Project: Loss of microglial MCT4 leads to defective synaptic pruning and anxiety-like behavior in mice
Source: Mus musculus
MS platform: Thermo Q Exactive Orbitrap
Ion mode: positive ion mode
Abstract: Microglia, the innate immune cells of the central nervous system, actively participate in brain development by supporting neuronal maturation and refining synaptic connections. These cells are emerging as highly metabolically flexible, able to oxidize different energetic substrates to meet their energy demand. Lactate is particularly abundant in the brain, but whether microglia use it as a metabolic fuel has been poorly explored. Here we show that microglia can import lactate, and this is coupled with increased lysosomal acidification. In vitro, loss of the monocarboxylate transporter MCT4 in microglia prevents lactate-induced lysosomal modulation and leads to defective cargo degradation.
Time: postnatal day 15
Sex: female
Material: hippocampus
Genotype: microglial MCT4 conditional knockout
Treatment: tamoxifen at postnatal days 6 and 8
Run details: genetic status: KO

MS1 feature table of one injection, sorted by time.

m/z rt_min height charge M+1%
223.523 1.33 4.8e4 - -
307.083 1.34 1.3e5 - -
113.960 1.34 1.3e5 - -
132.978 1.35 1.4e5 - -
133.974 1.35 7.7e4 - -
177.980 1.35 5.2e4 - -
125.038 1.35 4.0e4 - -
170.958 1.35 3.7e4 - -
123.965 1.35 3.4e4 - -
129.066 1.35 3.2e4 - -
127.972 1.35 3.2e4 - -
99.015 1.35 2.9e4 - -
138.991 1.35 2.8e4 - -
121.027 1.35 2.7e4 - -
84.960 1.35 3.1e5 - -
118.943 1.35 1.1e5 - -
238.928 1.35 8.2e4 - -
167.977 1.35 5.3e4 - -
173.985 1.35 5.0e4 - -
245.945 1.35 4.7e4 - -
173.117 1.35 4.2e4 - -
213.979 1.35 4.1e4 - -
130.492 1.35 3.8e4 - -
131.082 1.35 3.5e4 - -
250.147 1.35 2.7e4 - -
100.033 1.36 2.1e5 - -
172.953 1.36 9.4e4 - -
158.973 1.36 5.6e4 - -
152.057 1.36 3.6e4 - -
117.970 1.36 3.5e4 - -
232.928 1.36 3.3e4 - -
100.039 1.36 3.3e4 - -
181.123 1.36 3.3e4 - -
283.019 1.36 2.8e4 - -
138.055 1.36 2.3e4 - -
201.991 1.36 4.6e4 - -
94.521 1.36 3.4e4 - -
97.040 1.36 3.3e4 - -
94.547 1.36 3.2e4 - -
82.537 1.37 3.9e5 - -
74.975 1.37 3.9e4 - -
164.136 1.37 3.8e4 - -
199.169 1.37 3.4e4 - -
140.982 1.37 3.0e4 - -
189.980 1.37 2.8e4 - -
129.979 1.37 4.3e5 - -
139.964 1.37 3.7e5 - -
108.958 1.37 2.2e5 - -
157.974 1.37 2.2e5 - -
130.967 1.37 2.1e5 - -
89.506 1.37 1.7e5 - -
91.025 1.37 1.5e5 - -
85.076 1.37 1.2e5 - -
134.973 1.37 8.1e4 - -
108.518 1.37 6.2e4 - -
136.953 1.37 5.9e4 - -
87.092 1.37 5.2e4 - -
154.942 1.37 5.1e4 - -
269.284 1.37 4.7e4 - -
72.009 1.37 4.3e4 - -
187.964 1.37 3.9e4 - -
132.531 1.37 3.4e4 - -
106.963 1.37 2.9e4 - -
91.524 1.38 1.1e5 - -
162.968 1.38 6.8e4 - -
115.968 1.38 5.7e4 - -
131.980 1.38 5.6e4 - -
107.951 1.38 4.0e4 - -
112.510 1.38 3.6e4 - -
91.529 1.38 3.5e4 - -
183.138 1.38 2.6e4 - -
79.520 1.39 1.6e5 - -
307.585 1.39 3.4e4 - -
81.014 1.39 8.0e4 - -
241.216 1.39 3.3e4 - -
90.948 1.40 2.9e5 - -
132.066 1.40 2.4e4 - -
226.951 1.41 8.8e4 - -
100.932 1.41 8.4e4 - -
144.957 1.41 6.5e4 - -
230.890 1.41 5.6e4 - -
88.525 1.41 5.1e4 - -
170.961 1.41 3.7e4 - -
173.079 1.41 3.5e4 - -
129.091 1.41 3.5e4 - -
227.128 1.41 3.2e4 - -
247.965 1.41 3.1e4 - -
116.002 1.41 6.2e5 - -
102.970 1.41 4.2e5 - -
271.916 1.41 3.8e5 - -
176.014 1.41 2.7e5 - -
120.981 1.41 2.6e5 - -
176.972 1.41 2.6e5 - -
90.977 1.41 2.6e5 - -
312.943 1.41 1.8e5 - -
181.988 1.41 1.8e5 - -
236.907 1.41 1.5e5 - -
142.959 1.41 1.3e5 - -
220.935 1.41 1.2e5 - -
298.877 1.41 9.9e4 - -
